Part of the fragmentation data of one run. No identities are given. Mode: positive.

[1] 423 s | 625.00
[
160.0760(100.0%)
270.2408(81.3%)
231.0924(58.8%)
284.2376(56.4%)
286.2531(48.4%)
116.0708(46.2%)
272.2382(45.5%)
257.1057(41.7%)
268.2065(37.3%)
330.2643(35.7%)
]

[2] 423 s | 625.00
[
160.0757(100.0%)
231.0922(77.5%)
284.2372(48.9%)
286.2533(46.4%)
315.1240(43.0%)
270.2384(42.3%)
257.1053(39.6%)
287.1162(39.4%)
272.2372(39.2%)
256.0990(34.9%)
]

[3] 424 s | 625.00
[
160.0761(100.0%)
231.0924(67.8%)
240.2326(57.1%)
286.2537(47.2%)
284.2376(45.2%)
257.1060(43.9%)
315.1245(38.0%)
287.1169(36.0%)
256.0993(34.7%)
286.0983(32.5%)
]

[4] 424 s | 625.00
[
240.2330(100.0%)
160.0759(57.5%)
231.0924(31.2%)
284.2374(29.0%)
286.2534(28.0%)
257.1060(26.4%)
256.0995(21.7%)
272.2383(21.2%)
287.1171(20.0%)
241.2363(18.1%)
]

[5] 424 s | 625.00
[
240.2328(100.0%)
160.0757(23.6%)
241.2360(16.0%)
286.2531(15.0%)
284.2377(14.8%)
257.1063(12.8%)
256.1000(10.1%)
272.2378(10.0%)
231.0930(8.9%)
268.2067(7.8%)
]

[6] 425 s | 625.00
[
240.2328(100.0%)
160.0760(17.2%)
241.2361(17.1%)
284.2377(11.6%)
286.2534(11.3%)
257.1069(8.1%)
272.2377(7.7%)
265.1073(6.5%)
268.2057(6.2%)
511.1581(6.1%)
]

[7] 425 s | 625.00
[
240.2326(100.0%)
160.0758(17.6%)
241.2359(17.1%)
286.2532(13.4%)
284.2377(11.8%)
272.2375(9.3%)
511.1583(8.5%)
265.1078(8.3%)
268.2059(7.8%)
474.1511(7.5%)
]

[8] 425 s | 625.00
[
240.2327(100.0%)
474.1507(27.1%)
160.0759(26.2%)
286.2535(23.4%)
284.2375(18.8%)
241.2359(16.1%)
272.2379(13.7%)
268.2063(11.8%)
475.1555(11.6%)
511.1582(11.2%)
]

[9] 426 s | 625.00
[
240.2326(100.0%)
474.1512(77.8%)
160.0760(58.0%)
286.2534(52.7%)
284.2379(37.4%)
222.1278(32.3%)
475.1557(29.9%)
272.2377(25.4%)
268.2063(24.2%)
298.2534(21.8%)
]

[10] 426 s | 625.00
[
160.0762(100.0%)
474.1513(95.2%)
286.2533(80.7%)
222.1281(78.3%)
240.2328(57.1%)
284.2378(49.4%)
272.2376(37.2%)
475.1550(35.7%)
298.2536(32.4%)
515.2266(31.1%)
]

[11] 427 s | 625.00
[
160.0762(100.0%)
222.1279(76.8%)
286.2533(60.8%)
515.2260(42.4%)
474.1510(41.2%)
284.2376(36.8%)
257.1074(30.0%)
272.2378(24.8%)
298.2537(23.6%)
488.1561(23.1%)
]

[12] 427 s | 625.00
[
160.0761(100.0%)
222.1280(71.0%)
286.2536(54.4%)
515.2264(44.7%)
257.1071(34.6%)
284.2378(29.9%)
488.1561(28.8%)
236.1436(26.8%)
256.1000(21.3%)
298.2531(20.9%)
]

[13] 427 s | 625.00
[
160.0761(100.0%)
222.1279(59.0%)
286.2532(52.9%)
515.2253(33.3%)
257.1068(31.2%)
236.1433(27.7%)
284.2372(26.6%)
488.1553(25.3%)
298.2527(20.4%)
256.0998(19.5%)
]

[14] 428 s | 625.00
[
160.0760(100.0%)
286.2529(63.2%)
222.1282(55.4%)
236.1441(34.1%)
257.1071(33.8%)
298.2535(31.4%)
284.2375(29.9%)
515.2267(23.7%)
488.1555(22.5%)
511.1569(22.2%)
]

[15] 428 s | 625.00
[
160.0759(100.0%)
286.2530(67.8%)
284.2380(36.9%)
222.1275(36.2%)
298.2530(35.5%)
257.1070(30.9%)
236.1433(26.3%)
511.1578(25.1%)
268.2058(25.0%)
265.1078(23.3%)
]

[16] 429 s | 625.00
[
160.0759(100.0%)
286.2531(76.9%)
284.2377(40.8%)
298.2534(38.9%)
257.1072(35.8%)
268.2069(27.6%)
532.2841(27.4%)
265.1081(26.0%)
222.1275(24.2%)
272.2378(23.5%)
]

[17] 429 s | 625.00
[
160.0759(100.0%)
286.2530(92.2%)
284.2373(45.0%)
298.2531(43.2%)
257.1066(41.4%)
254.1912(35.9%)
256.1004(31.5%)
268.2065(30.1%)
532.2851(30.1%)
272.2377(29.4%)
]

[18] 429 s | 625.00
[
160.0761(100.0%)
286.2530(81.9%)
257.1073(51.5%)
298.2530(45.6%)
254.1909(42.4%)
284.2373(42.1%)
256.0991(31.0%)
268.2054(29.9%)
280.2062(28.7%)
460.1601(26.7%)
]

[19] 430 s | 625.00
[
160.0761(100.0%)
286.2533(82.7%)
257.1072(50.7%)
298.2532(44.8%)
254.1906(43.5%)
284.2375(43.0%)
268.2057(34.8%)
460.1614(32.9%)
256.0999(32.7%)
280.2062(28.2%)
]

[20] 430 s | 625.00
[
160.0760(100.0%)
286.2531(80.2%)
298.2533(52.4%)
257.1069(43.9%)
284.2380(43.8%)
254.1909(41.7%)
268.2066(38.1%)
460.1607(31.8%)
256.0998(29.6%)
280.2066(28.1%)
]

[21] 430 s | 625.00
[
160.0761(100.0%)
286.2531(82.7%)
298.2532(55.7%)
284.2375(45.9%)
268.2062(40.6%)
257.1068(37.9%)
254.1907(34.8%)
460.1613(29.3%)
280.2056(28.0%)
282.2223(26.5%)
]

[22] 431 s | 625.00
[
160.0760(100.0%)
286.2528(85.2%)
298.2530(55.5%)
214.2538(49.2%)
284.2373(45.0%)
268.2065(40.1%)
257.1063(28.4%)
254.1908(25.9%)
280.2069(25.9%)
282.2216(25.2%)
]

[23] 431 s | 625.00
[
214.2534(100.0%)
160.0762(85.8%)
286.2536(81.4%)
298.2531(46.4%)
284.2376(37.8%)
559.2520(31.5%)
268.2066(30.8%)
257.1065(21.5%)
282.2219(21.4%)
272.2377(21.2%)
]

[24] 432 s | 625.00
[
214.2536(100.0%)
286.2530(64.3%)
160.0763(58.9%)
559.2513(37.5%)
298.2534(35.4%)
284.2370(26.0%)
268.2060(19.6%)
266.1904(16.1%)
215.2568(15.3%)
554.2980(15.3%)
]

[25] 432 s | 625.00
[
214.2532(100.0%)
286.2532(78.1%)
160.0761(71.3%)
559.2518(44.9%)
298.2533(41.8%)
284.2369(27.0%)
331.1519(22.2%)
266.1903(20.5%)
268.2061(20.2%)
519.1816(17.6%)
]

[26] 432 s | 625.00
[
160.0761(100.0%)
286.2534(89.6%)
214.2538(79.5%)
298.2530(56.2%)
559.2525(37.8%)
332.1415(37.2%)
284.2375(31.7%)
117.0586(30.5%)
519.1815(29.6%)
473.1453(28.0%)
]

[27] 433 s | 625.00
[
160.0761(100.0%)
286.2533(68.6%)
298.2531(51.4%)
332.1408(37.7%)
117.0580(34.8%)
519.1796(34.7%)
199.0218(32.8%)
214.2532(31.3%)
284.2375(26.2%)
257.1067(20.4%)
]

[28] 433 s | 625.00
[
160.0762(100.0%)
286.2535(57.0%)
298.2530(45.8%)
199.0217(41.2%)
519.1776(38.2%)
117.0584(35.6%)
332.1403(32.3%)
254.1910(25.3%)
284.2375(22.1%)
488.1558(20.2%)
]

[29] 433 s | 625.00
[
160.0758(100.0%)
286.2529(62.9%)
298.2533(47.4%)
199.0216(41.9%)
254.1911(40.3%)
519.1776(39.2%)
117.0580(38.6%)
332.1396(27.7%)
284.2372(23.4%)
268.2060(21.0%)
]

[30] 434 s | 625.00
[
160.0762(100.0%)
286.2534(77.8%)
254.1906(55.0%)
298.2532(54.3%)
519.1801(36.0%)
117.0585(35.8%)
299.1836(34.0%)
199.0219(33.3%)
284.2375(26.0%)
268.2064(24.4%)
]

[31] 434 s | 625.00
[
160.0762(100.0%)
286.2530(89.9%)
299.1830(68.6%)
254.1908(66.3%)
298.2534(56.8%)
284.2375(33.7%)
117.0584(30.5%)
519.1818(30.3%)
268.2061(28.6%)
280.2065(26.5%)
]

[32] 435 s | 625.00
[
299.1835(100.0%)
286.2533(98.1%)
160.0760(96.4%)
228.2691(91.4%)
254.1908(76.3%)
298.2531(65.8%)
236.1434(34.9%)
284.2371(34.2%)
268.2054(30.0%)
266.1908(29.5%)
]

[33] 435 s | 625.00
[
228.2691(100.0%)
286.2530(60.5%)
160.0760(54.9%)
299.1833(54.3%)
254.1907(51.1%)
298.2530(38.0%)
236.1441(30.2%)
284.2379(21.5%)
172.1702(18.7%)
266.1906(17.6%)
]

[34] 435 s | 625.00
[
228.2691(100.0%)
254.1907(50.2%)
286.2532(48.4%)
160.0762(46.7%)
236.1437(34.1%)
298.2530(33.0%)
299.1828(29.7%)
284.2378(18.7%)
300.2691(16.6%)
266.1908(16.2%)
]

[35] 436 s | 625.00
[
228.2693(100.0%)
254.1909(63.3%)
286.2531(57.1%)
160.0760(54.9%)
236.1436(53.9%)
298.2528(41.9%)
603.2775(31.4%)
242.2845(30.0%)
221.1196(22.3%)
284.2371(21.2%)
]

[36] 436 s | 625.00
[
228.2690(100.0%)
236.1438(93.7%)
286.2530(90.4%)
160.0761(89.9%)
254.1907(79.3%)
298.2534(70.9%)
242.2848(58.7%)
603.2766(54.7%)
266.1912(38.4%)
221.1200(36.7%)
]

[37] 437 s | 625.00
[
286.2532(100.0%)
160.0761(97.2%)
236.1437(86.8%)
298.2529(77.3%)
511.1575(60.9%)
254.1910(56.1%)
228.2690(50.9%)
242.2848(46.9%)
266.1907(44.3%)
603.2773(37.6%)
]

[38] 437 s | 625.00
[
286.2533(100.0%)
160.0759(92.9%)
495.1266(78.9%)
298.2529(73.9%)
511.1575(61.0%)
236.1437(59.0%)
266.1906(40.5%)
431.2610(37.3%)
254.1906(34.1%)
284.2373(30.6%)
]

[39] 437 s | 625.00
[
495.1260(100.0%)
286.2529(70.6%)
160.0759(64.7%)
298.2531(55.6%)
511.1570(42.4%)
431.2610(30.4%)
266.1904(27.9%)
236.1435(27.0%)
496.1294(25.5%)
268.2076(23.4%)
]

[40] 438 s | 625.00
[
495.1256(100.0%)
286.2531(52.7%)
160.0760(46.7%)
298.2529(40.0%)
511.1567(26.0%)
431.2603(24.6%)
496.1292(24.5%)
505.3344(18.0%)
266.1907(17.4%)
284.2380(16.3%)
]

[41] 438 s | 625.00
[
495.1259(100.0%)
286.2530(54.2%)
160.0758(47.6%)
298.2531(41.6%)
431.2608(30.1%)
496.1294(24.6%)
511.1563(23.4%)
505.3347(22.6%)
266.1909(14.7%)
284.2374(14.4%)
]

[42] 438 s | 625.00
[
495.1262(100.0%)
286.2531(73.7%)
160.0761(67.3%)
298.2534(52.6%)
431.2609(46.8%)
505.3342(41.0%)
511.1570(25.8%)
496.1293(24.4%)
279.0940(19.9%)
284.2379(19.8%)
]

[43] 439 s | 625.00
[
286.2528(100.0%)
160.0757(92.2%)
495.1262(78.2%)
298.2528(74.9%)
431.2606(73.7%)
505.3340(72.4%)
511.1573(29.2%)
284.2366(28.0%)
569.1988(27.7%)
279.0940(27.3%)
]

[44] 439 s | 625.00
[
286.2530(100.0%)
160.0758(95.0%)
505.3341(91.3%)
431.2610(84.3%)
298.2529(79.4%)
262.1773(51.8%)
257.1067(35.4%)
268.2062(29.4%)
284.2373(29.3%)
300.2680(28.9%)
]

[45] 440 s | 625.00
[
160.0757(100.0%)
505.3336(94.1%)
286.2531(81.6%)
431.2606(81.2%)
298.2530(72.1%)
262.1773(54.7%)
611.1994(41.0%)
257.1062(40.0%)
300.2684(36.2%)
569.1984(34.2%)
]

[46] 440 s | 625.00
[
160.0758(100.0%)
505.3338(90.7%)
286.2530(63.8%)
431.2614(59.9%)
298.2529(55.3%)
611.1987(48.9%)
300.2685(44.8%)
257.1067(43.9%)
569.1989(39.0%)
262.1775(36.5%)
]

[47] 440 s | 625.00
[
160.0759(100.0%)
505.3340(83.6%)
286.2531(49.3%)
257.1071(47.2%)
300.2686(43.6%)
431.2612(43.6%)
298.2530(41.9%)
611.1993(37.7%)
569.1994(35.3%)
233.1538(28.3%)
]

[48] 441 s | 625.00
[
160.0760(100.0%)
505.3339(80.2%)
233.1540(74.5%)
257.1070(43.3%)
286.2530(38.9%)
298.2528(34.6%)
300.2682(34.3%)
569.1989(33.4%)
431.2614(30.5%)
511.1573(28.7%)
]

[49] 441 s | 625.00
[
233.1541(100.0%)
160.0759(52.2%)
511.1578(51.8%)
505.3344(51.2%)
257.1073(24.8%)
286.2534(23.4%)
298.2532(19.3%)
569.1997(18.4%)
300.2691(16.6%)
234.1579(16.0%)
]

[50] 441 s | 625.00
[
233.1540(100.0%)
511.1572(97.7%)
505.3344(38.8%)
160.0759(29.8%)
512.1606(24.9%)
265.1074(19.4%)
207.0657(16.2%)
234.1576(16.0%)
286.2529(15.7%)
149.0236(13.6%)
]

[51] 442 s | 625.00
[
511.1573(100.0%)
233.1539(57.8%)
512.1607(26.3%)
505.3340(21.4%)
265.1074(16.6%)
207.0654(14.6%)
160.0761(13.5%)
149.0237(13.2%)
355.0814(12.6%)
471.1649(12.3%)
]

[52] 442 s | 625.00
[
511.1575(100.0%)
233.1539(34.8%)
512.1608(26.6%)
505.3343(18.1%)
265.1075(17.6%)
207.0654(15.2%)
355.0815(13.7%)
471.1652(13.1%)
149.0236(12.4%)
189.0552(10.9%)
]

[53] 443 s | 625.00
[
511.1572(100.0%)
512.1603(26.8%)
233.1540(19.6%)
505.3343(18.6%)
265.1073(16.6%)
207.0653(13.8%)
471.1647(12.8%)
355.0810(12.6%)
149.0233(11.6%)
189.0552(10.4%)
]

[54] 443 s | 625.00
[
511.1574(100.0%)
512.1608(25.9%)
505.3346(24.7%)
257.1068(22.3%)
256.0994(21.9%)
265.1074(15.8%)
207.0657(13.8%)
355.0815(11.8%)
233.1543(11.6%)
160.0758(11.4%)
]

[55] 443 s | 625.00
[
511.1568(100.0%)
256.0993(59.7%)
257.1065(56.1%)
505.3343(39.8%)
512.1602(25.0%)
255.0922(19.9%)
160.0761(19.6%)
265.1074(17.5%)
273.0912(17.1%)
207.0654(15.2%)
]

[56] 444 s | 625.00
[
511.1567(100.0%)
256.0995(99.4%)
257.1065(92.2%)
505.3339(53.6%)
222.1279(33.3%)
255.0919(31.8%)
160.0760(27.7%)
512.1603(25.4%)
273.0911(21.9%)
286.2530(21.8%)
]

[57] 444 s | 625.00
[
511.1565(100.0%)
256.0995(55.5%)
257.1065(52.4%)
222.1278(34.9%)
505.3340(34.4%)
512.1603(25.5%)
255.0917(18.6%)
160.0760(18.0%)
265.1072(17.8%)
207.0656(15.6%)
]

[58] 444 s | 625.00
[
511.1570(100.0%)
512.1606(25.3%)
222.1280(24.6%)
256.0995(20.8%)
257.1066(20.5%)
505.3335(17.3%)
265.1073(14.8%)
207.0656(13.7%)
355.0811(13.0%)
149.0235(11.9%)
]

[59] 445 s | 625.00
[
511.1571(100.0%)
512.1608(26.8%)
222.1278(18.8%)
265.1072(14.4%)
355.0811(14.1%)
207.0657(13.9%)
149.0237(12.6%)
505.3343(11.2%)
471.1645(11.1%)
189.0551(10.6%)
]

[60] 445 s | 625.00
[
511.1576(100.0%)
512.1610(28.1%)
355.0814(15.3%)
265.1075(14.6%)
207.0656(13.9%)
149.0238(13.4%)
222.1279(13.3%)
471.1653(11.9%)
189.0555(10.8%)
297.0396(10.2%)
]

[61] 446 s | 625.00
[
511.1578(100.0%)
512.1609(26.3%)
265.1077(13.8%)
355.0812(13.7%)
207.0658(13.4%)
149.0234(12.5%)
471.1654(11.5%)
189.0552(9.8%)
222.1280(9.7%)
297.0397(9.3%)
]

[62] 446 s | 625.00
[
511.1572(100.0%)
512.1608(25.5%)
207.0655(13.2%)
265.1074(13.0%)
355.0814(12.1%)
149.0237(11.7%)
160.0761(10.9%)
471.1650(9.3%)
189.0551(8.8%)
286.2535(8.3%)
]

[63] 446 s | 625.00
[
511.1566(100.0%)
512.1608(25.6%)
160.0756(17.7%)
207.0652(14.2%)
265.1071(13.2%)
149.0237(12.9%)
286.2528(12.2%)
355.0812(11.5%)
298.2527(10.7%)
471.1643(8.6%)
]

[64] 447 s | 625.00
[
511.1571(100.0%)
160.0759(26.7%)
512.1605(24.2%)
286.2534(17.6%)
207.0661(16.8%)
298.2529(16.0%)
149.0238(14.9%)
265.1072(14.0%)
252.1745(11.7%)
300.2682(11.2%)
]

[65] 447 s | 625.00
[
511.1573(100.0%)
160.0760(31.0%)
512.1608(25.6%)
252.1748(20.7%)
286.2531(19.7%)
207.0660(18.2%)
298.2535(18.1%)
149.0238(15.8%)
300.2684(14.0%)
265.1072(13.9%)
]

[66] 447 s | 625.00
[
511.1570(100.0%)
160.0760(27.0%)
252.1752(25.6%)
512.1609(25.4%)
207.0658(16.2%)
298.2532(15.4%)
286.2530(15.1%)
149.0237(15.0%)
265.1078(14.2%)
222.1275(14.0%)
]

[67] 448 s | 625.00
[
511.1574(100.0%)
160.0760(26.1%)
512.1607(26.0%)
252.1752(24.5%)
222.1281(17.8%)
207.0656(15.9%)
286.2532(14.2%)
149.0239(13.9%)
265.1079(13.6%)
298.2536(13.4%)
]

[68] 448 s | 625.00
[
511.1573(100.0%)
160.0764(31.0%)
512.1608(26.0%)
252.1748(22.6%)
222.1282(21.5%)
207.0661(14.9%)
286.2528(14.5%)
149.0238(14.4%)
265.1075(14.4%)
298.2530(14.0%)
]

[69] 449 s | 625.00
[
511.1570(100.0%)
160.0759(38.5%)
222.1279(29.2%)
512.1599(26.0%)
252.1751(21.2%)
300.2684(20.3%)
298.2530(19.7%)
286.2534(18.6%)
277.1779(18.1%)
207.0659(17.2%)
]

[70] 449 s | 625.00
[
511.1569(100.0%)
160.0759(59.4%)
222.1281(37.0%)
300.2685(36.1%)
298.2527(33.4%)
286.2526(30.5%)
277.1781(27.0%)
512.1602(25.2%)
252.1747(22.4%)
207.0657(20.4%)
]

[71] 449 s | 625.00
[
160.0761(100.0%)
511.1575(86.0%)
300.2688(65.9%)
286.2527(59.4%)
298.2533(57.9%)
222.1279(46.9%)
252.1752(38.3%)
277.1779(37.9%)
460.2133(35.5%)
279.0943(30.9%)
]

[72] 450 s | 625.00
[
160.0758(100.0%)
300.2684(60.7%)
286.2525(53.2%)
298.2531(52.1%)
252.1749(45.3%)
460.2120(43.1%)
511.1576(34.4%)
268.2065(31.7%)
222.1281(30.1%)
277.1776(28.8%)
]

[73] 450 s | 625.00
[
160.0761(100.0%)
300.2683(60.4%)
286.2527(54.3%)
252.1743(51.5%)
298.2527(50.8%)
460.2126(49.6%)
228.0839(43.3%)
268.2058(43.1%)
257.1064(30.2%)
201.0467(28.7%)
]

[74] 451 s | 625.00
[
160.0759(100.0%)
300.2685(60.4%)
298.2524(51.3%)
286.2527(50.3%)
268.2060(50.0%)
252.1747(49.2%)
228.0844(46.2%)
460.2128(39.8%)
257.1065(34.6%)
414.1593(33.3%)
]

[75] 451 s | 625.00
[
160.0759(100.0%)
414.1594(81.9%)
300.2682(60.2%)
298.2527(52.7%)
268.2054(50.6%)
286.2524(48.1%)
385.2149(45.6%)
135.0804(43.9%)
252.1744(42.6%)
228.0843(38.1%)
]

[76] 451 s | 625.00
[
414.1598(100.0%)
160.0762(74.2%)
300.2683(55.1%)
135.0808(42.9%)
298.2533(39.5%)
268.2064(37.9%)
286.2532(36.1%)
385.2137(32.7%)
415.1634(31.6%)
328.1521(26.8%)
]

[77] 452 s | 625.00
[
414.1608(100.0%)
160.0761(67.4%)
300.2690(58.5%)
84.9601(43.2%)
135.0806(39.9%)
298.2537(34.9%)
286.2542(34.7%)
268.2068(33.4%)
415.1652(28.8%)
328.1526(25.6%)
]

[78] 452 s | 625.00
[
414.1596(100.0%)
160.0761(93.1%)
300.2685(75.1%)
298.2532(49.3%)
286.2535(45.5%)
135.0808(38.9%)
268.2063(36.4%)
415.1629(33.0%)
201.0477(31.2%)
279.0943(30.6%)
]

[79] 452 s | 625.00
[
160.0762(100.0%)
300.2681(76.1%)
414.1588(64.4%)
298.2524(50.6%)
286.2528(47.0%)
201.0481(34.3%)
312.2681(33.7%)
257.1071(32.5%)
268.2061(31.5%)
279.0934(30.2%)
]

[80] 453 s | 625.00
[
160.0757(100.0%)
300.2682(78.8%)
298.2527(47.0%)
286.2535(43.9%)
312.2690(41.2%)
288.2688(37.2%)
414.1604(36.8%)
201.0480(34.6%)
279.0936(33.3%)
257.1057(31.6%)
]

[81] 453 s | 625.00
[
160.0760(100.0%)
300.2684(78.0%)
288.2688(47.7%)
298.2530(45.0%)
286.2533(42.5%)
312.2687(41.3%)
257.1068(38.2%)
201.0484(36.1%)
279.0936(31.3%)
497.2705(31.2%)
]

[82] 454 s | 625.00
[
160.0763(100.0%)
300.2686(81.6%)
257.1063(49.2%)
298.2535(48.2%)
288.2689(46.2%)
286.2529(42.3%)
312.2689(36.8%)
256.0997(35.3%)
201.0477(34.3%)
279.0939(32.6%)
]

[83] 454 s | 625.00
[
160.0759(100.0%)
300.2683(76.7%)
257.1060(50.5%)
306.2905(43.1%)
298.2536(40.7%)
286.2529(37.9%)
288.2686(37.9%)
256.0998(36.3%)
279.0944(32.7%)
312.2682(31.0%)
]

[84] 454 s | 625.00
[
160.0758(100.0%)
300.2684(78.0%)
306.2903(74.8%)
257.1065(51.0%)
298.2530(46.7%)
236.1435(45.1%)
382.1618(42.3%)
286.2528(38.7%)
256.0994(37.8%)
312.2683(33.1%)
]

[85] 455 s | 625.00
[
160.0758(100.0%)
300.2683(93.3%)
306.2906(74.9%)
236.1435(70.2%)
257.1068(44.8%)
298.2531(43.5%)
312.2684(41.1%)
382.1620(38.0%)
286.2532(35.7%)
256.0995(34.0%)
]

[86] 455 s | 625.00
[
300.2688(100.0%)
236.1437(97.5%)
160.0760(96.4%)
312.2686(48.0%)
259.0872(45.4%)
306.2903(45.4%)
298.2531(41.2%)
257.1068(39.9%)
286.2526(35.6%)
464.3741(33.2%)
]

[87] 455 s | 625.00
[
236.1433(100.0%)
300.2688(84.9%)
160.0760(77.3%)
259.0876(59.1%)
257.1068(42.4%)
312.2687(41.3%)
243.0920(37.0%)
298.2530(32.9%)
256.0997(30.3%)
286.2528(28.4%)
]

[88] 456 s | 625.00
[
236.1438(100.0%)
160.0760(81.4%)
300.2690(71.6%)
259.0879(65.0%)
243.0919(62.8%)
257.1069(54.2%)
312.2689(38.1%)
367.2090(36.7%)
256.0994(36.4%)
298.2529(31.1%)
]

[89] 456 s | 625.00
[
243.0923(100.0%)
160.0761(96.8%)
236.1439(92.3%)
257.1070(78.6%)
367.2093(66.0%)
300.2686(64.9%)
259.0871(56.4%)
256.0999(50.5%)
312.2690(44.7%)
298.2533(35.8%)
]

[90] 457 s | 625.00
[
243.0923(100.0%)
160.0762(96.2%)
257.1072(83.0%)
367.2098(72.2%)
300.2690(63.5%)
236.1437(62.4%)
256.0993(50.0%)
312.2688(43.0%)
259.0875(36.1%)
268.2064(36.0%)
]

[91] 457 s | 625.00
[
160.0756(100.0%)
243.0919(82.5%)
257.1069(66.9%)
367.2088(63.8%)
300.2686(63.0%)
312.2690(50.0%)
256.0995(44.4%)
236.1437(41.9%)
268.2062(40.3%)
298.2531(36.5%)
]

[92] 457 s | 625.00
[
160.0759(100.0%)
300.2691(66.0%)
243.0920(52.2%)
257.1073(51.8%)
312.2693(48.6%)
367.2098(45.0%)
268.2058(40.8%)
298.2531(35.3%)
256.0995(33.4%)
201.0470(30.9%)
]

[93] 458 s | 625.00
[
160.0758(100.0%)
300.2685(75.4%)
312.2688(46.9%)
298.2529(38.0%)
257.1065(36.5%)
268.2060(34.2%)
243.0935(33.7%)
201.0481(33.6%)
279.0934(32.3%)
266.1907(31.2%)
]

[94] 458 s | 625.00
[
160.0759(100.0%)
300.2688(72.0%)
611.3030(48.9%)
266.1907(48.8%)
312.2695(44.5%)
298.2534(37.3%)
335.2189(34.3%)
279.0942(34.0%)
201.0484(33.4%)
268.2059(29.4%)
]

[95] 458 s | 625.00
[
160.0761(100.0%)
300.2688(74.5%)
266.1910(73.8%)
611.3032(72.1%)
312.2684(39.0%)
298.2527(32.0%)
201.0482(31.1%)
279.0939(29.5%)
335.2188(29.3%)
268.2061(27.4%)
]

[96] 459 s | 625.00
[
266.1907(100.0%)
160.0762(98.0%)
300.2692(78.0%)
611.3036(72.1%)
312.2687(42.0%)
279.0937(32.1%)
201.0479(32.1%)
298.2538(31.5%)
607.3795(31.0%)
322.1783(28.8%)
]

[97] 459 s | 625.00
[
266.1905(100.0%)
160.0760(85.9%)
300.2688(79.6%)
611.3039(50.2%)
312.2689(37.5%)
607.3790(36.6%)
201.0474(30.4%)
298.2530(29.2%)
279.0937(28.5%)
335.2182(28.2%)
]

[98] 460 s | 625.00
[
266.1908(100.0%)
160.0762(90.6%)
300.2692(89.6%)
335.2189(42.7%)
312.2694(41.7%)
268.2062(39.2%)
607.3798(33.1%)
611.3030(31.8%)
298.2528(31.2%)
333.2029(29.6%)
]

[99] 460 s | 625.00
[
160.0761(100.0%)
300.2688(91.2%)
266.1906(85.6%)
335.2187(49.9%)
268.2057(49.2%)
312.2686(42.7%)
201.0479(35.5%)
298.2539(35.4%)
279.0937(34.6%)
370.1092(33.4%)
]

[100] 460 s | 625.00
[
160.0761(100.0%)
300.2688(83.2%)
266.1902(64.9%)
268.2065(58.0%)
370.1094(49.7%)
335.2189(46.7%)
312.2690(42.1%)
222.1279(36.3%)
314.2847(34.7%)
298.2531(34.3%)
]

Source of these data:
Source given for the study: cover crops
Method: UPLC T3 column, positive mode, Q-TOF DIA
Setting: hydroponic
Material: root exudate
Data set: CoverCrop RootExudates LCMS/MS DIA
